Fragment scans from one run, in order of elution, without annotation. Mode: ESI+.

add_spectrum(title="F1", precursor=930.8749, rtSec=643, ions={631.5594: 9999, 630.5502: 7024, 913.8143: 4207, 603.5270: 4132, 633.5732: 3391, 629.5472: 3237, 632.5651: 2644, 605.5402: 2549, 604.5385: 2537, 602.5245: 2518, 606.5507: 1369, 628.5407: 1343, 601.5145: 1258, 607.5563: 1162, 656.5680: 570, 581.5433: 533, 657.5768: 491, 895.8002: 482, 872.7184: 358, 579.5259: 355})

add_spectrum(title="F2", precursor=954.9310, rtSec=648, ions={564.6438: 9999, 633.5847: 2795, 653.5488: 1969, 937.8268: 1655, 655.5652: 1051, 605.5530: 901, 627.5333: 858, 872.7736: 847, 607.5609: 628, 625.5146: 309, 629.5483: 299, 631.5637: 286, 681.5894: 248, 287.2373: 235, 341.3061: 232, 203.1799: 230, 657.5770: 186, 269.2277: 183, 367.3218: 141, 603.5364: 132})

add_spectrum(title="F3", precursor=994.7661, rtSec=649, ions={994.7696: 9999, 909.7864: 7099, 936.8063: 1340, 912.8107: 226, 625.5129: 117, 912.7675: 109, 950.7674: 86})

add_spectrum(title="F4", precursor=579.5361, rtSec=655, ions={301.1412: 9999, 579.5348: 8469, 253.2536: 123})

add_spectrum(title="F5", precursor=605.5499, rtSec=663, ions={605.5468: 9999, 595.6888: 380, 595.6702: 345, 595.7047: 247})

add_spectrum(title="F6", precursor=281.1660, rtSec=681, ions={151.0278: 9999, 150.0264: 7836, 149.0220: 5649, 281.1649: 2641, 207.0900: 1860, 206.0903: 781, 122.0320: 346, 205.0817: 330, 121.0286: 276, 123.0318: 231, 239.1513: 153, 93.0339: 135, 57.0717: 131, 65.0409: 126, 94.0371: 123, 95.0402: 110})

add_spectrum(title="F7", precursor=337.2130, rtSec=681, ions={59.0624: 9999, 337.2151: 5551, 279.0915: 745, 254.9814: 305, 133.9897: 147})

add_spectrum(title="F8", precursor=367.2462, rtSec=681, ions={88.1128: 9999, 89.1162: 3457, 322.3082: 323, 301.1353: 124, 280.1052: 119, 149.0216: 109})

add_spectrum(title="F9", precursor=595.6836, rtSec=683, ions={357.3909: 9999, 356.3886: 7543, 339.3869: 327, 338.3780: 190, 355.2642: 145, 317.1125: 130})

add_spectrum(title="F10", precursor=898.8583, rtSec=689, ions={620.7064: 9999, 601.5173: 2431, 599.4991: 1632, 881.7598: 913, 713.6398: 506, 811.5565: 260, 603.5345: 175, 207.9965: 160, 895.9347: 149, 184.0729: 143, 881.5769: 135, 838.6803: 120, 577.5169: 103})

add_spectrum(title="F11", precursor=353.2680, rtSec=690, ions={74.0980: 9999, 75.1006: 3868, 248.9819: 2020, 270.1110: 1618, 249.0002: 1010, 118.9664: 698, 75.0564: 683, 59.0625: 630, 223.1688: 589, 335.9464: 541, 270.9665: 486, 105.0373: 404, 317.2020: 351, 116.1402: 318, 88.1132: 185})

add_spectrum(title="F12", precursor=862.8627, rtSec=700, ions={862.8592: 9999, 591.6094: 6420, 533.5301: 2168, 589.5902: 778, 605.6223: 478, 561.5442: 368, 677.6213: 354, 535.5384: 292, 589.5234: 283, 563.4933: 230, 563.5947: 230, 785.6562: 218, 505.4997: 175, 589.6227: 141, 563.5653: 138, 331.3202: 106, 603.5261: 95, 519.5237: 88})

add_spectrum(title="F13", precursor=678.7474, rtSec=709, ions={678.7477: 9999, 272.2943: 1662, 661.4535: 500, 300.3240: 360, 356.3893: 285, 580.5355: 255, 340.3936: 201, 338.3743: 131, 291.2296: 86, 563.5265: 79, 661.5062: 74, 133.0845: 58, 634.7310: 52, 177.1115: 51, 265.1647: 51})

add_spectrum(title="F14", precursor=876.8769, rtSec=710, ions={577.5203: 9999, 603.5361: 6009, 691.6513: 4560, 605.6255: 2188, 579.5236: 791, 690.6494: 786, 575.5043: 690, 576.5138: 552, 533.5275: 482, 689.6511: 457, 602.5370: 448, 605.5489: 348, 589.6001: 299, 859.8781: 260, 547.5405: 254, 874.0024: 248, 577.5959: 225, 578.5319: 213, 578.5115: 209, 859.7902: 178, 859.9246: 173, 602.5102: 173, 591.5996: 172, 533.5579: 171, 604.5372: 170, 603.6049: 157, 265.2572: 150, 561.5629: 136})

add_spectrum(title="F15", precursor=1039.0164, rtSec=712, ions={648.7381: 9999, 1039.0111: 1828, 985.7420: 152, 978.7811: 123})

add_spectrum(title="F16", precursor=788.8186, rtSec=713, ions={788.8185: 9999, 603.5340: 1494, 184.0719: 1326, 520.5536: 327, 548.5800: 212, 690.6526: 52})

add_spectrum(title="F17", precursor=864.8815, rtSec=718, ions={864.8850: 9999, 591.6087: 1080, 535.5412: 399, 782.5605: 244, 806.5634: 207, 563.5831: 207, 605.6231: 179, 565.5189: 173, 847.7277: 166, 591.5233: 156, 507.5156: 144, 577.5187: 124, 599.5134: 122, 782.6136: 119, 521.5219: 101, 805.5551: 101, 577.5851: 98, 563.5139: 84, 547.3378: 83, 846.7725: 83, 778.6409: 79, 777.5503: 79, 605.5992: 79, 479.4815: 78, 577.6057: 64, 847.6249: 62, 295.3097: 61, 727.6209: 57})

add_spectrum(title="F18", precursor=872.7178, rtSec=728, ions={872.7119: 9999, 826.9068: 6874, 687.6227: 1666, 184.0719: 646, 575.5051: 415, 573.4872: 194, 601.5204: 194, 854.9143: 184, 599.5027: 166, 854.8829: 117, 855.7665: 84})

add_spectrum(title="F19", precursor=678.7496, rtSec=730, ions={356.3883: 9999, 678.7466: 7861, 338.3781: 222, 661.4560: 206, 580.5361: 123})

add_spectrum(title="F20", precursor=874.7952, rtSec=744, ions={689.6423: 9999, 874.7844: 4057, 575.5016: 1153, 601.5184: 847, 577.5190: 693, 603.5318: 297, 857.7590: 129, 857.9075: 108})

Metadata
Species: Mus musculus
Study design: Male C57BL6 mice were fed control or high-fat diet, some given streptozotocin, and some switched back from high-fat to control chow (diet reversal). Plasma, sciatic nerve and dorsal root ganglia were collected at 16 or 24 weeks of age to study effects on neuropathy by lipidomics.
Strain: C57BL/6
Material: dorsal root ganglia
Treatment: high-fat diet plus streptozotocin
Time: 16 weeks of age
Project: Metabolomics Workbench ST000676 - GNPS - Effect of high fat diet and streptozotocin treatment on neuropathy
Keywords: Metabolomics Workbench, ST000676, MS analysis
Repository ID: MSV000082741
